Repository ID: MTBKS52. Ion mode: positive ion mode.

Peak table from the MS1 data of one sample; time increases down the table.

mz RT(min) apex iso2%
759.220 4.60 2.2e1 -
169.976 4.60 1.3e1 -
593.159 4.61 3.0e1 -
579.182 4.61 3.0e1 -
302.210 4.61 2.5e1 -
461.765 4.62 2.6e1 -
114.969 4.62 1.2e1 -
163.134 4.63 2.0e1 -
100.509 4.63 1.2e1 -
111.983 4.63 2.4e1 -
112.017 4.63 2.0e1 -
370.247 4.64 1.7e1 -
625.174 4.66 5.0e1 -
437.991 4.66 3.1e1 -
505.205 4.66 2.9e1 -
611.169 4.66 2.7e1 -
137.061 4.67 3.1e1 -
169.978 4.67 1.2e1 -
594.161 4.68 4.3e1 -
115.969 4.68 1.2e1 -
577.152 4.70 5.4e1 -
186.962 4.70 3.0e1 -
361.176 4.70 1.9e1 -
546.113 4.70 1.5e1 -
303.049 4.71 5.6e1 -
158.005 4.71 1.5e1 -
545.201 4.72 4.4e1 -
289.984 4.72 3.6e1 -
589.187 4.72 2.4e1 -
736.381 4.72 1.5e1 -
111.988 4.74 2.3e1 -
735.900 4.74 1.8e1 -
445.109 4.74 1.1e1 -
831.232 4.75 5.4e1 -
287.064 4.75 1.9e1 -
145.937 4.75 1.4e1 -
656.195 4.77 2.0e1 -
158.009 4.77 1.6e1 -
331.078 4.77 1.4e1 -
110.018 4.77 1.2e1 -
171.991 4.77 1.1e1 -
115.965 4.79 1.3e1 -
596.174 4.80 2.3e1 -
577.160 4.81 5.4e1 -
186.960 4.82 3.4e1 -
758.022 4.85 3.9e1 -
678.088 4.85 4.7e1 -
857.141 4.85 2.7e1 -
428.567 4.85 1.4e1 -
800.195 4.86 4.5e1 -
679.090 4.86 3.3e1 -
815.213 4.86 2.8e1 -
1626.354 4.86 2.3e1 -
420.086 4.86 1.6e1 -
1571.420 4.87 4.1e1 -
797.663 4.87 3.3e1 -
165.056 4.87 3.1e1 -
813.173 4.87 2.9e1 -
1565.357 4.89 4.9e1 -
413.065 4.89 3.2e1 -
782.658 4.89 3.0e1 -
870.134 4.89 1.8e1 -
1564.331 4.90 3.9e1 -
809.159 4.90 3.6e1 -
798.164 4.90 3.5e1 -
1542.424 4.90 3.4e1 -
785.181 4.90 3.1e1 -
414.068 4.90 2.7e1 -
824.635 4.90 1.7e1 -
786.198 4.90 2.1e1 -
405.077 4.90 1.7e1 -
625.175 4.91 3.6e1 -
787.203 4.91 1.7e1 -
626.284 4.92 2.5e1 -
171.991 4.92 1.2e1 -
677.169 4.93 5.3e1 -
663.301 4.93 1.6e1 -
562.040 4.93 1.3e1 -
851.260 4.94 2.9e1 -
154.992 4.95 1.4e1 -
110.020 4.95 1.4e1 -
596.294 4.96 2.7e1 -
273.174 4.96 1.6e1 -
225.079 4.96 2.3e1 -
112.960 4.96 1.4e1 -
567.171 4.97 5.3e1 -
207.068 4.97 3.8e1 -
568.183 4.98 2.1e1 -
111.984 4.99 1.9e1 -
154.997 4.99 1.5e1 -
159.967 4.99 1.2e1 -
156.968 4.99 1.2e1 -
624.278 5.01 4.0e1 -
145.933 5.01 1.7e1 -
158.001 5.01 1.1e1 -
515.189 5.03 3.5e1 -
171.998 5.03 1.1e1 -
209.153 5.04 3.4e1 -
189.096 5.04 2.6e1 -
159.962 5.04 1.1e1 -
493.144 5.05 3.0e1 -
638.179 5.05 1.8e1 -
701.183 5.06 3.2e1 -
534.211 5.06 2.4e1 -
237.116 5.06 1.8e1 -
596.165 5.07 2.3e1 -
702.176 5.07 1.8e1 -
114.973 5.07 1.4e1 -
610.185 5.07 3.6e1 -
596.279 5.07 3.3e1 -
331.084 5.07 2.4e1 -
611.178 5.07 1.1e1 -
141.961 5.08 4.3e1 -
589.192 5.08 2.8e1 -
186.959 5.10 3.6e1 -
531.115 5.11 3.4e1 -
307.106 5.12 2.8e1 -
478.109 5.12 2.4e1 -
163.061 5.12 1.8e1 -
115.966 5.13 1.8e1 -
112.962 5.13 1.6e1 -
569.187 5.15 3.4e1 -
838.736 5.15 3.1e1 -
788.206 5.15 3.0e1 -
393.204 5.16 4.7e1 -
169.976 5.17 1.8e1 -
191.143 5.17 1.1e1 -
128.953 5.18 5.4e1 -
158.001 5.18 1.7e1 -
112.959 5.18 1.5e1 -
141.961 5.19 3.8e1 -
336.186 5.19 2.7e1 -
186.962 5.22 3.3e1 -
433.115 5.23 4.2e1 -
100.509 5.23 1.1e1 -
357.139 5.24 2.8e1 -
786.719 5.24 1.1e1 -
743.241 5.25 1.6e1 -
263.975 5.26 2.5e1 -
452.004 5.26 2.4e1 -
802.213 5.26 1.4e1 -
154.990 5.26 1.4e1 -
261.030 5.26 1.4e1 -
158.007 5.28 1.2e1 -
163.040 5.29 1.2e1 -
771.220 5.29 4.3e1 -
169.983 5.29 1.5e1 -
1530.324 5.31 5.7e1 52
989.271 5.31 3.8e1 -
1009.224 5.31 3.2e1 -
1533.312 5.31 2.9e1 -
1038.673 5.31 2.0e1 -
1499.380 5.31 1.9e1 -
330.074 5.31 1.9e1 -
757.205 5.32 4.7e1 -
829.190 5.32 4.7e1 -
525.122 5.32 4.1e1 -
636.058 5.32 2.0e1 -
631.101 5.32 1.8e1 -
758.198 5.32 1.6e1 -
830.180 5.33 2.5e1 -
332.089 5.33 2.5e1 -
999.236 5.33 2.2e1 -
565.163 5.33 1.6e1 -
713.231 5.33 1.4e1 -
799.180 5.35 1.4e1 -
195.138 5.36 4.6e1 -
100.508 5.36 1.3e1 -
266.067 5.37 3.1e1 -
149.135 5.37 2.3e1 -
465.234 5.37 1.9e1 -
595.156 5.37 1.3e1 -
112.962 5.37 1.3e1 -
993.297 5.38 2.2e1 -
867.276 5.39 1.5e1 -
159.969 5.39 1.1e1 -
130.969 5.40 5.7e1 -
185.119 5.40 1.6e1 -
520.240 5.41 4.1e1 -
186.962 5.41 3.3e1 -
114.970 5.41 1.2e1 -
145.930 5.42 1.2e1 -
159.965 5.42 1.1e1 -
521.236 5.43 1.5e1 -
145.935 5.43 1.3e1 -
520.231 5.45 3.4e1 -
776.192 5.45 1.3e1 -
492.135 5.48 1.9e1 -
741.215 5.48 1.5e1 -
641.184 5.48 1.3e1 -
283.159 5.49 2.4e1 -
112.017 5.49 2.2e1 -
154.994 5.49 1.3e1 -
169.978 5.50 1.6e1 -
156.968 5.50 1.2e1 -
158.002 5.50 1.1e1 -
175.148 5.50 2.7e1 -
853.230 5.50 1.1e1 -
111.986 5.51 2.4e1 -
655.174 5.52 2.2e1 -
